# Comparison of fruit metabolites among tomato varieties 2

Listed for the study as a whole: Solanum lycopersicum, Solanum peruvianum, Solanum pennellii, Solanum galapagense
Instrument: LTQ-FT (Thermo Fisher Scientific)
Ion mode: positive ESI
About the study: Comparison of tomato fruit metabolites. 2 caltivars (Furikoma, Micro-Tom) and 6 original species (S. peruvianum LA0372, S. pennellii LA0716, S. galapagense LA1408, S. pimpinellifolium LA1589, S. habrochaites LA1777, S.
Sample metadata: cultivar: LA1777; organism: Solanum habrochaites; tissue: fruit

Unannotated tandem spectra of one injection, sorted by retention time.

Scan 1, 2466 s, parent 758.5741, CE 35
739.1127(9)
723.4171(13)
660.2427(13)
629.5425(8)
617.7407(16)
603.3578(27)
575.7431(16)
573.3524(100)
539.7215(15)
538.2918(4)
535.2466(7)
533.9129(13)
530.3239(6)
519.4335(6)
504.0918(45)
502.5126(100)
496.2690(80)
480.4786(7)
479.3528(5)
478.3613(59)
466.3073(8)
465.1933(10)
459.2545(9)
446.3489(9)

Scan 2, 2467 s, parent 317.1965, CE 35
299.0087(19)
280.8985(7)
251.0099(80)
155.1197(8)
153.1851(100)
145.1710(8)
137.1698(6)
135.0815(15)
127.0963(17)
99.0417(52)
97.0133(6)

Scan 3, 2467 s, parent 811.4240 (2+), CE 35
1223.4972(3)
1222.4939(7)
1221.5438(4)
1166.5745(6)
1165.5892(18)
1164.6451(10)
1066.4470(8)
1065.4343(5)
802.1140(3)
793.5648(10)
788.5432(23)
737.4837(40)
736.8038(100)
728.0364(6)
722.9003(15)
681.0024(15)
680.2370(51)
666.9409(6)
666.2494(13)

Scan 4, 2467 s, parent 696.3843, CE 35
660.6329(4)
598.5689(15)
597.5889(4)
317.0679(100)
257.0562(4)
251.1172(4)

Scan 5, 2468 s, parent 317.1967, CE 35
299.1087(20)
280.8568(9)
251.1783(85)
155.1737(11)
153.1042(100)
145.1182(8)
137.1244(7)
127.1085(16)
99.0050(59)
97.0117(5)

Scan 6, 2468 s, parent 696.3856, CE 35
598.6030(11)
597.8792(4)
380.1217(3)
317.0555(100)
257.1169(4)
251.1314(3)

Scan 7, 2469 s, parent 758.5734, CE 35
740.4280(18)
729.2177(26)
723.4587(8)
713.5756(3)
689.7792(5)
651.2709(40)
644.3528(11)
617.5364(22)
606.3799(6)
596.5784(7)
585.4155(4)
573.4437(69)
567.3461(14)
560.1918(8)
520.5047(14)
504.5087(4)
502.3978(83)
496.3493(100)
484.2855(3)
476.9499(7)
475.3212(14)
418.4872(10)
414.8773(4)
348.3771(4)
318.9786(7)

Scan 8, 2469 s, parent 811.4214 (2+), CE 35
1223.5162(4)
1222.5176(14)
1221.5131(3)
1166.5422(5)
1165.5820(15)
1164.6401(9)
1066.5565(7)
1065.6692(5)
995.5400(6)
994.3701(4)
802.0982(4)
794.0721(9)
788.4990(20)
737.4434(54)
736.7412(100)
728.1760(7)
723.5562(5)
722.8283(17)
681.4084(7)
680.3997(70)
666.4537(18)
439.2889(3)
308.3268(5)

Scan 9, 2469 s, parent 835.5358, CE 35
826.3030(6)
821.0863(5)
818.4044(14)
817.6627(22)
803.9492(18)
802.9698(100)
795.5385(7)
794.6749(43)
793.8980(17)
754.0098(6)
752.9854(63)
744.4134(12)
738.8709(5)
722.3286(4)
697.2904(3)
696.4041(65)
687.7950(9)
683.3221(5)
682.3961(22)
674.1719(4)
642.4947(5)
575.7659(4)
571.2792(5)
473.3649(5)
472.3786(8)
435.2740(4)
373.3056(4)
308.1659(3)

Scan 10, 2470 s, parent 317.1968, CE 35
298.8596(16)
280.9718(6)
251.0107(93)
155.0940(9)
153.1173(100)
145.0737(6)
137.0647(7)
135.1681(14)
127.1388(14)
99.0056(53)
97.0770(5)

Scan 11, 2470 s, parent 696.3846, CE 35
598.4948(8)
317.0834(100)
257.1515(3)
251.0602(5)

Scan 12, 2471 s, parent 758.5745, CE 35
740.4733(38)
736.2632(8)
700.8605(7)
695.2116(12)
688.2809(12)
647.3994(19)
640.3405(4)
617.4112(20)
604.2584(6)
599.4678(17)
573.4843(56)
559.0873(7)
542.3011(8)
535.6652(35)
527.4535(15)
508.5251(15)
504.2968(21)
502.3589(100)
501.1511(22)
500.3370(9)
496.4272(77)
478.3065(56)
430.2358(37)
411.2087(5)
340.9033(6)
334.1821(8)
281.0664(10)
223.2638(7)

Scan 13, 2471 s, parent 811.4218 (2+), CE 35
1222.5552(7)
1221.4932(3)
1166.5020(5)
1165.5497(14)
1164.5532(7)
1066.4662(6)
1065.5332(5)
794.0031(7)
793.3317(3)
789.1882(3)
788.4009(17)
737.8834(5)
736.9332(100)
722.9726(16)
680.9811(15)
680.2573(43)
667.0300(4)
666.1911(10)

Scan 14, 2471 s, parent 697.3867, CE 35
679.3602(6)
661.7231(3)
599.4535(100)
598.3497(3)
525.5740(3)
318.1389(36)
317.0752(45)

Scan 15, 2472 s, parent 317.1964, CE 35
299.0670(18)
280.9145(7)
251.0071(94)
155.0804(7)
153.1005(100)
145.1603(5)
137.1385(5)
135.1390(11)
127.1050(15)
99.0204(48)
97.0218(7)

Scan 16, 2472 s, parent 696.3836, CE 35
660.7689(4)
598.6269(4)
598.0121(4)
380.0908(3)
317.1638(100)
257.0981(3)

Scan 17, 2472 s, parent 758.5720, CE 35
741.5304(8)
736.3873(23)
677.4797(25)
660.5775(16)
658.4893(13)
619.5446(9)
615.4102(7)
596.8231(9)
573.3901(35)
555.3494(8)
554.7297(15)
550.3661(27)
520.1751(11)
518.4993(5)
503.6067(22)
502.5077(100)
500.5544(47)
497.2933(4)
496.2905(68)
485.7698(14)
478.2759(43)
428.8216(15)
396.1389(7)
281.0950(15)
215.1114(12)

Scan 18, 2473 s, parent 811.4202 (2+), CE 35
1222.5195(9)
1221.5182(3)
1166.5381(4)
1165.5376(15)
1164.5251(8)
1066.5181(9)
1065.3699(5)
995.4414(3)
802.0899(5)
793.6357(8)
788.5381(21)
737.5609(23)
736.8159(100)
728.4360(5)
727.7303(5)
722.9313(16)
681.0652(16)
680.2063(48)
666.9987(5)
666.2187(13)

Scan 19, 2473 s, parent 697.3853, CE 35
679.4295(5)
599.4113(100)
318.1824(41)
317.1032(36)

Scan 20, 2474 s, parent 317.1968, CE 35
299.1593(15)
281.2382(4)
250.9735(100)
155.1930(8)
153.0791(98)
145.0371(7)
137.1375(6)
127.0956(15)
99.1079(47)
97.0923(4)

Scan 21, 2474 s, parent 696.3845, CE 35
660.7292(3)
598.6182(9)
317.0793(100)
250.9138(4)

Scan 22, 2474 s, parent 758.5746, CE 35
745.3974(6)
740.1823(13)
726.8466(5)
726.1628(7)
697.3893(6)
688.4979(17)
680.4031(5)
656.5361(5)
645.0952(9)
629.9929(14)
617.6023(13)
610.4267(25)
592.2945(13)
575.4044(27)
573.5759(47)
563.4664(5)
529.0772(5)
518.3843(7)
502.3706(100)
500.8935(17)
496.3718(90)
495.5023(5)
478.3638(20)
465.2560(17)
461.0490(16)
460.3417(8)
442.0610(6)
382.3135(5)

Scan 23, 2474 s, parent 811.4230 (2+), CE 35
1223.4894(3)
1222.5354(7)
1166.5593(4)
1165.5183(15)
1164.4049(6)
1066.4723(8)
1065.4861(4)
802.0049(5)
793.6165(8)
788.4495(21)
737.5748(27)
736.8242(100)
728.0466(4)
723.4803(4)
722.8113(12)
681.0604(15)
680.2649(45)
667.0009(4)
666.2626(12)

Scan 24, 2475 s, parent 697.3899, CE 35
679.5176(7)
599.4437(100)
318.0975(30)
317.0713(28)

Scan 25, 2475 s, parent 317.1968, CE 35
298.9821(19)
280.8805(8)
251.0925(88)
155.1113(8)
153.0428(100)
145.0442(7)
127.1107(16)
99.0764(54)
95.0926(3)

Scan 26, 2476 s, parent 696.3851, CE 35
598.4777(18)
597.4863(5)
317.0683(100)
257.0602(4)
251.0497(5)

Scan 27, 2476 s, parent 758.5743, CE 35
741.7563(22)
740.6084(11)
734.8085(6)
726.3304(5)
701.8057(19)
689.9756(12)
684.3248(14)
666.0364(34)
625.8716(16)
617.3167(7)
616.4402(5)
575.5167(20)
573.4502(87)
569.4150(12)
535.3942(4)
515.2328(11)
504.3345(5)
502.4221(44)
500.1213(4)
496.1708(33)
478.2767(100)
413.1187(7)
341.2252(13)
321.2733(4)
313.3470(5)
310.2186(13)
281.0865(12)

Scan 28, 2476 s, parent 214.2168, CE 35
158.1599(10)
144.1430(100)
88.0685(9)

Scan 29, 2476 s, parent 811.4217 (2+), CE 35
1223.4277(3)
1222.5638(9)
1221.4922(3)
1166.6277(6)
1165.5082(20)
1164.4912(9)
1066.5259(9)
1065.4353(4)
995.4257(4)
802.1046(5)
793.6848(13)
788.9203(9)
788.2734(20)
737.4648(35)
736.7399(100)
728.1431(4)
723.4948(7)
722.7886(14)
680.9407(19)
680.2080(56)
666.5231(14)
665.8333(5)

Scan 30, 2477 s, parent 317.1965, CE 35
299.1418(15)
280.9910(9)
250.9791(94)
155.0141(8)
153.1022(100)
145.0912(6)
137.1788(8)
135.1375(13)
127.1564(14)
99.0683(51)
97.0732(5)

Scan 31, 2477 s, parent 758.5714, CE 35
673.0459(13)
646.9867(8)
617.2637(21)
599.4319(7)
593.7341(13)
586.4272(8)
575.4106(8)
574.2768(9)
573.2693(84)
561.4946(12)
527.3583(7)
515.3154(7)
504.7277(14)
502.2205(99)
496.5017(100)
478.4214(41)
477.4657(37)
463.1877(8)
456.2761(9)
452.4663(6)
448.3415(16)
437.9104(7)
390.2108(9)
365.1852(5)
280.9366(12)
267.2014(7)
266.1170(8)
265.1889(8)

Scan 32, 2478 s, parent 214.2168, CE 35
158.1859(8)
144.1736(100)
88.0806(9)

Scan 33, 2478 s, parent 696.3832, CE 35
660.8012(4)
598.4327(28)
317.0621(100)
257.0892(3)
250.9963(4)

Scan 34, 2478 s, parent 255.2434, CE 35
238.0949(9)
237.1862(100)
234.7902(14)
227.0913(8)
219.2720(39)
211.0525(7)
199.0641(12)
195.1057(12)
188.8744(4)
187.0933(4)
185.1814(17)
183.0490(3)
173.2209(4)
171.1029(3)
158.9778(4)
155.9610(21)
151.0537(18)
141.0867(5)
131.0852(15)
121.1122(7)
94.9020(5)
83.0565(8)

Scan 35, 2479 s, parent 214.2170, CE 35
158.1796(6)
144.0994(100)
88.1151(9)

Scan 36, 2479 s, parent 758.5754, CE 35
699.3232(5)
695.6503(10)
661.9045(4)
660.7818(12)
642.4058(4)
617.6550(8)
578.2939(14)
573.7305(61)
573.0800(10)
551.4997(7)
527.4379(18)
520.4018(11)
502.2421(100)
497.2289(4)
496.3209(47)
478.2390(26)
451.0657(7)
349.2922(12)
333.3262(13)
330.4114(4)

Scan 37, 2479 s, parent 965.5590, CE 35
947.2900(26)
879.9691(7)
869.4181(17)
862.5473(10)
852.4500(11)
804.8611(15)
803.4672(100)
785.2262(42)
767.4510(30)
766.6230(9)
749.2662(19)
733.4274(13)
717.5570(8)
707.5942(16)
705.4474(8)
687.3524(15)
653.6316(8)
641.2672(69)
623.7870(15)
623.0775(19)
605.2082(17)
567.5654(10)
543.4236(8)
530.9268(9)
513.7607(10)
447.4211(7)
437.2012(23)
421.4327(9)

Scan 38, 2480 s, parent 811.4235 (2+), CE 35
1222.5352(9)
1221.4004(4)
1166.5782(4)
1165.5911(16)
1164.7629(12)
1066.4725(5)
1065.6654(5)
995.4607(4)
802.0145(3)
793.6526(8)
788.5406(24)
737.5598(24)
736.8187(100)
728.0042(8)
723.6496(5)
722.7836(12)
680.9326(20)
680.1749(56)
666.8286(3)
666.2177(11)
308.2838(3)

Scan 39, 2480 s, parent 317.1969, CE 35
299.1618(19)
281.3193(4)
251.1281(90)
155.0382(10)
153.0849(100)
145.1291(9)
137.1561(6)
135.0901(13)
127.1078(13)
99.0916(52)
97.1037(4)

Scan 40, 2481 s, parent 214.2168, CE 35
158.2034(5)
144.1782(100)
102.1235(4)
88.0858(9)

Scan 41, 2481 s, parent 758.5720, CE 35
741.5573(8)
739.5851(6)
737.4677(10)
699.9013(4)
671.3499(4)
660.7578(6)
617.7092(12)
617.0770(9)
596.6821(4)
573.4180(16)
558.4268(6)
544.9907(15)
504.2211(6)
502.5054(55)
498.7045(9)
496.2648(100)
488.3085(3)
487.1744(6)
478.1882(43)
463.3734(3)
391.1627(9)
292.1833(15)
280.9799(6)

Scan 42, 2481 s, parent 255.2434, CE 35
245.8931(11)
237.1411(62)
227.1003(4)
219.2185(14)
213.1789(13)
209.1600(9)
199.0248(6)
197.0702(4)
187.1853(5)
185.2069(6)
179.2091(4)
177.0899(6)
169.0126(3)
155.1973(7)
151.1429(9)
137.1317(7)
135.1250(4)
130.1242(100)
123.0031(5)

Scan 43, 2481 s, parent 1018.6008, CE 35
856.2965(70)
829.5447(100)
810.6234(19)
723.1005(12)
685.6727(18)
641.5261(61)
527.5742(83)
496.3296(14)
346.2606(30)

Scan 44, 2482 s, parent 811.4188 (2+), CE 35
1223.4800(3)
1222.5673(10)
1221.5558(5)
1166.5179(6)
1165.5114(22)
1164.4490(9)
1066.4507(7)
1065.4424(6)
995.4224(5)
802.0854(4)
793.8889(8)
793.2271(3)
788.5515(25)
737.5471(31)
736.7927(100)
728.5284(5)
727.7742(4)
722.8860(16)
680.9647(14)
680.2551(52)
667.0763(4)
666.2217(15)

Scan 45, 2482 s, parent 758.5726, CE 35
749.0742(22)
740.4072(9)
737.6013(4)
722.6323(8)
715.8865(10)
701.5517(4)
649.7635(5)
617.3951(56)
612.4511(7)
596.3156(8)
594.1362(5)
589.6422(7)
573.4489(100)
553.8674(5)
524.1898(14)
502.4334(67)
496.3655(57)
478.5577(23)
457.8091(8)
434.5070(17)
274.9657(6)

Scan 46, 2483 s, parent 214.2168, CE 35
158.1424(6)
144.1442(100)
102.0738(3)

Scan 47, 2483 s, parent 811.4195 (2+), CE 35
1222.4796(6)
1166.4880(5)
1165.5500(18)
1164.5381(7)
1066.4701(7)
1065.3877(3)
802.1319(3)
794.0651(4)
793.3631(8)
789.3398(3)
788.4908(21)
737.5406(26)
736.8300(100)
728.4630(3)
723.0041(15)
681.4846(3)
680.3674(58)
667.0135(4)
666.2261(12)
308.2132(3)

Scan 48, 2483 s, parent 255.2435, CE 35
245.8563(3)
237.9903(3)
237.1221(77)
225.1131(8)
220.1000(5)
219.2298(19)
212.9735(4)
211.0037(8)
209.2015(4)
195.1806(6)
185.1134(7)
172.9940(4)
171.1831(4)
153.0904(5)
152.0190(3)
151.1429(4)
150.1927(5)
149.1598(4)
141.1456(10)
130.1747(100)
123.1130(3)

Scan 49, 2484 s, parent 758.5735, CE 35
740.7840(12)
697.5920(7)
660.5178(4)
654.1360(9)
618.4771(9)
617.4006(10)
575.7173(17)
574.3749(5)
573.4768(100)
566.4137(5)
565.4050(8)
527.3817(6)
518.4850(6)
516.2713(10)
502.2561(51)
496.2877(36)
478.2793(36)
465.3624(24)
446.2966(4)
443.1060(4)
422.0005(7)
415.2344(8)

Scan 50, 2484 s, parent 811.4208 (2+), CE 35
1222.5354(5)
1221.5892(4)
1166.5754(5)
1165.4958(13)
1164.4109(5)
1066.4583(6)
1065.4523(4)
794.4767(3)
793.6689(8)
788.5707(13)
737.9048(3)
736.9374(100)
728.5130(4)
722.9193(13)
680.9221(14)
680.1937(37)
666.2551(12)

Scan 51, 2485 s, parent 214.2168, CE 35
158.1853(6)
144.1647(100)
102.1398(3)
